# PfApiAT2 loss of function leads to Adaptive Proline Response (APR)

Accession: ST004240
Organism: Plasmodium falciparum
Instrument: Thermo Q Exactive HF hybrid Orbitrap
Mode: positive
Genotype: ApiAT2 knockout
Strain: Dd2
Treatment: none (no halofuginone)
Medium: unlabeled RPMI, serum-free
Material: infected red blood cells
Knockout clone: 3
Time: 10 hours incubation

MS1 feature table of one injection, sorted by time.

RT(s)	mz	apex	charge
107	619.307	3.7e5	-
108	578.521	1.6e6	-
108	342.307	1.1e6	1
108	575.502	9.1e5	-
108	601.518	8.8e5	1
108	517.371	8.1e5	1
108	285.242	8.1e5	1
108	621.544	7.3e5	1
108	624.555	5.0e5	1
108	535.397	4.4e5	-
108	474.378	4.2e5	-
108	594.160	4.2e5	-
108	70.951	4.1e5	-
108	95.085	3.5e5	-
108	582.508	3.5e5	1
108	589.480	2.8e5	-
108	627.573	2.8e5	-
108	476.357	2.8e5	-
108	584.524	1.2e6	1
108	614.561	1.1e6	1
108	604.537	8.8e5	-
108	81.070	4.3e5	-
108	760.582	2.9e5	-
108	596.321	2.8e5	-
108	450.311	2.7e5	-
108	595.529	1.1e6	-
108	200.972	5.8e5	-
108	219.210	4.3e5	-
108	325.273	3.4e5	-
108	583.345	2.7e5	-
108	397.382	1.6e6	1
108	623.561	3.5e5	-
108	439.341	3.0e5	-
108	217.195	2.9e5	-
108	245.226	2.8e5	-
109	603.534	2.2e6	-
109	161.132	1.4e6	1
109	645.542	1.2e6	1
109	383.366	1.0e6	1
109	243.210	9.9e5	-
109	619.529	8.9e5	-
109	319.153	8.1e5	1
109	149.132	6.9e5	-
109	626.570	6.7e5	-
109	598.540	6.4e5	-
109	257.226	6.0e5	-
109	189.164	5.3e5	-
109	92.336	4.7e5	-
109	381.350	4.7e5	-
109	105.070	4.6e5	-
109	133.101	4.2e5	-
109	359.159	3.9e5	-
109	259.241	3.8e5	-
109	229.194	3.8e5	-
109	233.226	3.7e5	-
109	579.524	3.4e5	-
109	285.257	3.0e5	-
109	481.388	2.9e5	-
109	271.241	2.8e5	-
109	665.589	2.6e5	-
109	273.257	2.6e5	-
109	431.278	2.4e6	1
109	367.335	2.3e6	1
109	223.988	2.0e6	-
109	399.325	1.9e6	1
109	265.003	1.7e6	-
109	605.550	1.5e6	1
109	135.117	1.2e6	-
109	147.117	1.0e6	-
109	291.101	9.9e5	-
109	644.530	9.5e5	-
109	133.065	9.4e5	-
109	175.148	9.2e5	-
109	375.216	9.1e5	1
109	582.342	9.1e5	-
109	121.101	9.0e5	-
109	182.962	8.1e5	-
109	311.257	7.9e5	-
109	398.241	7.8e5	-
109	395.366	7.7e5	1
109	661.155	7.6e5	1
109	616.175	7.1e5	-
109	203.179	5.8e5	-
109	445.367	5.7e5	1
109	549.487	5.2e5	1
109	361.273	5.0e5	-
109	617.179	4.7e5	-
109	135.080	4.6e5	-
109	576.505	4.6e5	-
109	625.177	4.4e5	-
109	272.969	4.3e5	-
109	365.319	4.2e5	-
109	596.532	4.1e5	-
109	205.195	3.8e5	-
109	163.148	3.8e5	-
109	490.410	3.7e5	-
109	191.106	3.5e5	-
109	502.243	3.5e5	-
109	377.262	3.4e5	-
109	627.174	3.3e5	-
109	660.147	3.2e5	3
109	247.242	3.2e5	-
109	476.337	3.1e5	-
109	227.033	2.9e5	-
109	587.297	2.9e5	1
109	189.127	2.8e5	-
109	95.086	2.8e5	-
109	441.320	2.7e5	-
109	355.062	2.6e5	-
109	569.315	3.7e5	1
110	393.285	2.0e6	1
110	421.316	1.5e6	1
110	376.258	1.3e6	-
110	418.222	9.5e5	1
110	381.314	5.7e5	-
110	409.331	5.2e5	-
110	620.363	3.5e5	1
110	435.346	3.1e5	-
110	417.335	1.6e6	1
110	632.451	9.6e5	1
110	387.325	7.0e5	1
110	625.318	2.6e5	-
110	457.329	4.9e5	1
110	676.658	3.6e5	1
110	484.183	3.6e5	-
110	277.128	2.1e6	1
110	449.148	1.5e6	1
110	203.091	1.2e6	1
110	279.112	7.6e5	1
110	418.175	5.6e5	1
110	522.239	4.3e5	-
110	438.157	3.6e5	-
110	434.208	2.6e5	-
111	655.275	5.6e5	-
111	563.264	5.1e5	1
111	656.632	4.1e5	1
111	345.144	2.8e5	-
111	674.642	6.2e5	1
111	654.618	2.6e5	-
111	157.049	8.3e5	-
111	448.186	7.7e5	-
111	72.069	3.9e5	-
111	672.628	3.6e5	1
111	70.067	2.9e5	-
112	329.149	8.3e5	1
112	237.184	4.5e5	-
112	597.270	1.7e6	1
112	670.610	1.3e6	1
112	668.594	1.1e6	1
112	634.612	4.1e5	1
112	201.164	4.0e5	-
112	616.601	3.2e5	1
112	71.845	3.0e5	-
112	656.278	2.6e5	-
112	620.596	1.4e6	-
112	211.109	1.1e6	-
112	644.597	8.0e5	1
112	98.984	6.6e5	-
112	626.587	4.6e5	1
112	219.174	4.6e5	-
112	155.047	4.3e5	-
112	405.165	3.4e5	-
113	602.586	1.1e6	1
113	615.326	3.8e5	1
113	470.168	3.2e5	-
113	434.274	3.0e5	-
113	621.600	6.0e5	1
113	454.173	8.9e5	1
113	664.245	3.9e5	1
113	269.211	2.7e5	-
113	432.191	2.2e6	1
113	178.086	8.8e5	-
113	625.264	6.5e5	1
113	210.112	4.6e5	-
113	657.254	4.1e5	1
113	253.143	3.3e5	-
113	618.581	3.2e5	1
114	508.207	1.9e6	1
114	418.279	4.1e5	-
114	496.244	4.0e5	-
114	195.138	3.2e5	-
114	253.179	3.2e5	-
114	634.234	2.9e5	-
114	301.118	2.9e5	-
114	217.158	2.9e5	-
114	592.566	2.8e5	1
114	297.123	2.6e5	-
114	663.241	8.7e5	-
114	510.224	5.2e5	1
114	226.122	3.1e5	-
114	546.524	6.3e5	1
114	99.044	3.1e5	-
114	548.540	2.7e5	1
115	123.081	7.5e5	-
115	564.534	6.8e5	1
115	566.550	5.3e5	1
115	568.566	2.9e5	1
115	373.138	2.7e5	-
115	269.128	2.1e6	1
115	534.342	6.3e5	1
115	503.300	2.6e5	-
115	181.122	2.6e5	-
115	520.326	1.5e6	1
115	560.500	8.7e5	1
115	633.230	6.4e5	-
115	146.060	4.8e5	-
115	556.441	4.6e5	-
115	500.178	3.2e5	1
115	399.249	1.3e6	1
115	267.112	4.4e5	-
115	558.484	3.1e5	1
116	536.503	1.2e6	1
116	484.163	4.6e5	1
116	703.705	1.5e6	1
116	518.492	1.3e6	1
116	612.252	1.3e6	-
116	75.074	9.6e5	-
116	506.492	5.1e5	1
116	368.388	4.4e5	-
116	524.503	3.4e5	-
116	480.213	2.6e5	-
116	375.154	9.1e5	1
116	339.323	8.3e5	-
116	352.356	6.5e5	-
116	275.258	6.4e5	-
116	540.534	5.5e5	1
116	357.143	3.8e5	-
116	509.278	3.2e5	-
116	492.477	7.0e5	1
116	510.487	6.7e5	1
116	272.221	3.8e5	-
117	136.021	9.3e5	-
117	388.354	4.2e5	-
117	339.053	3.0e5	-
117	75.074	2.1e6	-
117	75.073	7.2e5	-
117	268.263	2.8e5	-
117	84.584	1.4e6	-
117	75.185	8.6e5	-
117	303.304	5.4e5	-
117	337.637	3.1e5	-
117	181.158	5.5e5	-
117	724.525	5.3e5	1
117	84.835	3.8e5	-
117	81.070	2.9e5	-
118	209.153	1.9e6	1
118	75.074	1.9e6	-
118	408.307	1.7e6	1
118	193.159	1.0e6	-
118	173.132	1.0e6	1
118	211.169	9.7e5	1
118	256.226	4.9e5	-
118	221.175	4.2e5	-
118	227.164	3.7e5	-
118	254.247	3.5e5	-
118	266.172	3.2e5	-
118	325.329	3.0e5	-
118	236.162	2.6e5	-
118	208.169	2.2e6	1
118	322.318	1.3e6	-
118	409.174	1.2e6	1
118	191.143	1.2e6	1
118	245.174	8.3e5	-
118	250.177	6.8e5	-
118	254.211	6.2e5	-
118	376.296	5.0e5	-
118	362.330	4.7e5	-
118	144.982	3.9e5	-
118	723.658	3.7e5	-
118	128.107	2.8e5	-
118	645.290	2.8e5	-
118	358.308	8.0e5	1
118	387.179	6.4e5	-
118	163.148	6.2e5	-
118	120.056	5.7e5	-
118	184.169	3.2e5	-
119	673.658	1.4e6	1
119	319.298	8.5e5	1
119	299.138	6.5e5	-
119	170.154	4.5e5	-
119	240.232	4.4e5	-
119	356.278	3.6e5	-
119	312.325	2.5e6	1
119	324.325	9.0e5	-
119	325.118	8.2e5	-
119	367.335	7.3e5	1
119	293.283	3.4e5	-
119	247.226	3.0e5	-
119	417.334	2.7e5	-
119	478.196	2.4e6	1
119	542.249	7.7e5	1
119	339.327	4.4e5	-
119	614.330	3.0e5	-
119	238.216	2.9e5	-
119	671.644	2.8e5	-
120	308.294	1.4e6	1
120	192.138	1.2e6	-
120	448.186	3.6e5	1
120	619.612	3.5e5	1
120	271.107	3.2e5	-
120	621.628	2.9e5	1
120	376.318	2.2e6	1
120	306.279	5.8e5	-
120	347.315	4.0e5	1
120	235.169	3.6e5	-
120	359.159	3.4e5	-
120	331.165	3.4e5	-
120	390.313	3.3e5	-
120	617.596	2.7e5	-
121	374.302	9.7e5	1
121	595.254	6.1e5	1
121	364.341	4.7e5	1
121	263.236	3.5e5	-
121	191.164	2.7e5	-
121	212.201	1.4e6	1
121	350.326	6.4e5	1
121	100.076	3.3e5	-
121	287.138	3.1e5	-
121	496.244	2.6e5	-
121	256.117	1.3e6	1
121	224.091	1.0e6	1
121	333.299	5.5e5	-
121	395.363	4.2e5	-
121	399.394	4.0e5	-
121	340.320	3.8e5	-
121	532.355	3.0e5	1
121	184.097	3.0e5	-
122	308.258	4.4e5	-
122	343.164	4.2e5	-
122	249.206	1.2e6	1
122	152.070	5.2e5	-
122	361.175	3.3e5	-
122	173.153	3.1e5	-
122	319.283	1.8e6	1
122	336.310	1.4e6	1
122	228.232	4.8e5	-
122	393.165	2.9e5	-
122	213.112	2.7e5	-
122	278.247	1.4e6	1
122	600.352	6.1e5	1
122	285.123	4.6e5	-
122	403.149	4.4e5	-
122	414.320	4.0e5	-
122	151.096	3.3e5	-
123	169.086	7.8e5	-
123	627.243	7.4e5	1
123	324.274	5.5e5	-
123	227.127	4.5e5	-
123	283.153	4.4e5	-
123	113.060	3.6e5	-
123	703.295	3.5e5	-
123	464.430	3.2e5	-
123	307.247	2.5e6	1
123	123.081	1.9e6	-
123	368.315	1.6e6	-
123	166.086	1.3e6	-
123	400.305	1.3e6	1
123	394.352	1.2e6	1
123	350.305	1.2e6	1
123	183.101	1.1e6	-
123	366.299	9.4e5	-
123	324.289	8.5e5	1
123	141.091	7.6e5	-
123	348.289	7.1e5	1
123	371.123	6.9e5	-
123	178.086	6.6e5	-
123	225.148	6.4e5	-
123	329.149	6.3e5	-
123	153.091	5.8e5	-
123	291.252	5.8e5	-
123	165.091	5.4e5	-
123	382.315	5.3e5	-
123	233.174	4.9e5	-
123	139.075	4.8e5	-
123	125.096	4.3e5	-
123	599.249	4.3e5	-
123	277.237	4.2e5	-
123	249.148	4.1e5	-
123	127.075	4.1e5	-
123	149.096	4.0e5	-
123	237.148	3.7e5	-
123	233.153	3.5e5	-
123	308.279	3.5e5	-
123	223.169	3.5e5	-
123	179.106	3.4e5	-
123	180.102	3.3e5	-
123	223.132	3.1e5	-
123	421.276	2.9e5	-
123	185.117	2.7e5	-
123	391.340	2.7e5	-
123	207.138	2.7e5	-
123	195.101	2.6e5	-
123	241.143	2.6e5	-
123	151.075	2.6e5	-
123	383.278	2.6e5	-
123	356.352	2.6e5	-
123	291.216	1.5e6	1
123	251.164	1.1e6	1
123	167.106	9.9e5	-
123	267.158	9.4e5	1
